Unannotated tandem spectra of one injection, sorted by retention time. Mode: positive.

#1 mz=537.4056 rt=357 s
strong (>30%): 397.188 368.399 343.179 340.310 313.211 284.999 202.114 181.160

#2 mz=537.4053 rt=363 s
strong (>30%): 464.971 369.206 355.172 340.315 242.152 221.107 215.139 109.110 98.067

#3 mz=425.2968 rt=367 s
strong (>30%): 363.934 307.010 289.009 229.072 124.121
medium (5-30%): 353.672 294.010

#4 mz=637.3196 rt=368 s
strong (>30%): 581.244 393.090 337.025
medium (5-30%): 582.246 526.162 525.186 469.114 413.051 394.086 338.026 285.160 239.037 209.040 189.171 165.133 164.013 161.133 147.118

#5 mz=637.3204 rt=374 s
strong (>30%): 582.244 581.242 525.180 393.086 337.026 147.118
medium (5-30%): 583.249 526.186 469.118 394.092 295.111 260.995 239.050 83.049
weak (<5%): 449.147 338.028 189.166 151.019

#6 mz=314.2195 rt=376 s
strong (>30%): 312.185 296.354 272.169 268.167 257.125 213.133 202.086 191.051 188.074 187.063 176.076 175.063 160.078 146.056 130.067
medium (5-30%): 312.323 200.071

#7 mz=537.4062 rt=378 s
strong (>30%): 534.368 513.915 487.320 415.196 406.347 370.211 369.218 340.327 259.163 258.158 225.191 209.160 196.079 161.031 56.079

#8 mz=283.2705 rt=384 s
strong (>30%): 186.053
medium (5-30%): 254.160 216.099 202.078 198.099 185.081 175.065 174.056 159.072 158.069 149.135 146.061 107.090 79.057

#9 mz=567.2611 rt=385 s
strong (>30%): 368.359 294.062
medium (5-30%): 523.264 311.290 306.167 295.074 293.749 286.169 266.157 265.253 248.240 247.227 208.056 195.179 174.056 153.132 111.117 99.080

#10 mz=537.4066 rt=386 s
strong (>30%): 523.978 496.294 495.119 418.242 279.708 265.253 260.160 258.251 257.274 244.130 191.139 167.146 153.123 139.120 113.135 95.086
medium (5-30%): 177.164 107.089

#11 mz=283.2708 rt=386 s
strong (>30%): 186.057
medium (5-30%): 265.273 238.112 227.114 226.098 207.091 201.087 188.076 181.088 176.063 175.064 174.051 159.064 158.839 140.114 121.101 120.058 105.041

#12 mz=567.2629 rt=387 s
strong (>30%): 294.063
medium (5-30%): 565.263 551.332 369.357 368.352 348.120 313.323 311.303 295.066 294.185 293.202 279.047 267.023 265.056 248.235 247.247 237.061 195.170

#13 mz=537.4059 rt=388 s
strong (>30%): 497.306 496.300 370.211 313.131 295.126 286.194
medium (5-30%): 436.290

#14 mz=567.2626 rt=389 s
strong (>30%): 294.061
medium (5-30%): 524.196 514.334 368.351 299.180 296.071 295.056 294.196 286.186 265.252 248.250 247.244 199.044 167.138 125.125 123.116 95.086 83.087

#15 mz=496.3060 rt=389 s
strong (>30%): 482.450 410.315 325.213 271.161 149.096

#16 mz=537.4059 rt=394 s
strong (>30%): 495.260 433.260 369.206 307.261 288.192 287.176 286.178 284.138 260.160 258.155 231.103 135.112

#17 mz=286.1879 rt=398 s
strong (>30%): 186.058 175.065
medium (5-30%): 272.191 202.092 199.099 198.093 188.071 187.061 176.074 174.051 173.074 159.075 148.081 147.069 146.062 144.046 134.055 119.075

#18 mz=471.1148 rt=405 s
strong (>30%): 368.354 311.296 172.117
medium (5-30%): 369.361 354.331 328.320 310.318 301.212 288.192 288.028 286.035 282.122 197.071 194.058 173.114 128.144 125.139 116.054

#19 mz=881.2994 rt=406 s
strong (>30%): 473.099 472.108 471.106 172.119
medium (5-30%): 555.965 474.101 398.408 287.036 286.032 210.074 186.097 173.110 162.100
weak (<5%): 536.363 480.045 475.110 288.181 128.144

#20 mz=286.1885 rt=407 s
strong (>30%): 186.054 175.063
medium (5-30%): 202.084 200.072 199.064 198.091 189.078 188.071 187.989 187.059 176.068 174.057 162.052 147.073 146.058 142.068 132.043 131.046

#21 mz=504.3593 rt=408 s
strong (>30%): 501.778 482.464 432.265 420.277 418.240 416.249 402.247 381.231 378.210 307.126 270.185 186.054 175.142 172.119 167.146 167.080 149.026 120.044

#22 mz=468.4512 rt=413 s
strong (>30%): 468.445 368.354 311.296
medium (5-30%): 466.486 465.357 425.283 369.358 368.239 352.223 350.348 349.120 328.322 312.314 286.183 197.080 191.178 172.119 95.086

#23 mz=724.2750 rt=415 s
strong (>30%): 685.226 683.232
medium (5-30%): 722.362 686.239 684.233 669.198 667.199 629.155 417.107 415.108 399.075 359.047
weak (<5%): 549.203 493.144 236.954

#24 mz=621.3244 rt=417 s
strong (>30%): 509.179 453.125 279.116 271.205 223.051
medium (5-30%): 567.218 565.247 510.191 454.117 397.058 335.178 313.199 297.132 224.052 215.141 193.045 175.021 159.088

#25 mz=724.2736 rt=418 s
strong (>30%): 685.226 684.238 683.234
medium (5-30%): 721.402 686.229 685.486 670.186 669.193 667.197 401.077 399.090 397.098 369.059 361.056 333.043 201.172
weak (<5%): 359.040 338.096

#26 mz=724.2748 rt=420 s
strong (>30%): 685.229 684.239 683.235
medium (5-30%): 686.237 669.196 667.196 417.118 415.115 399.078
weak (<5%): 628.162 359.046 276.975 226.955

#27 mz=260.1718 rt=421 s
strong (>30%): 175.064 147.071
medium (5-30%): 258.155 216.976 214.934 189.079 186.060 176.072 162.053 159.073 148.075 146.063 133.054 93.058
weak (<5%): 172.078 160.055

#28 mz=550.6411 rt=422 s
strong (>30%): 299.352 298.356 147.080
medium (5-30%): 548.614 548.495 531.404 495.376 485.341 461.448 435.215 380.798 329.262 312.175 300.352 286.174 270.176 158.093 112.114

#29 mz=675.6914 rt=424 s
strong (>30%): 338.343 321.316
medium (5-30%): 339.344 303.308
weak (<5%): 340.349 322.324 240.233 233.227 226.215 219.216 184.172 149.132 135.117 97.104

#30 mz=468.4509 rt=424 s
strong (>30%): 368.355 311.295 172.117
medium (5-30%): 465.347 369.354 328.322 314.205 313.301 312.301 173.124 149.135 142.129 137.135 123.122 116.055 102.084 100.123 85.063

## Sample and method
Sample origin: Pseudomonas aeruginosa
Mass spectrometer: microTOF LC
Genotype: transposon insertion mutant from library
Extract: ethyl acetate/methanol
Strain: PA14
Project: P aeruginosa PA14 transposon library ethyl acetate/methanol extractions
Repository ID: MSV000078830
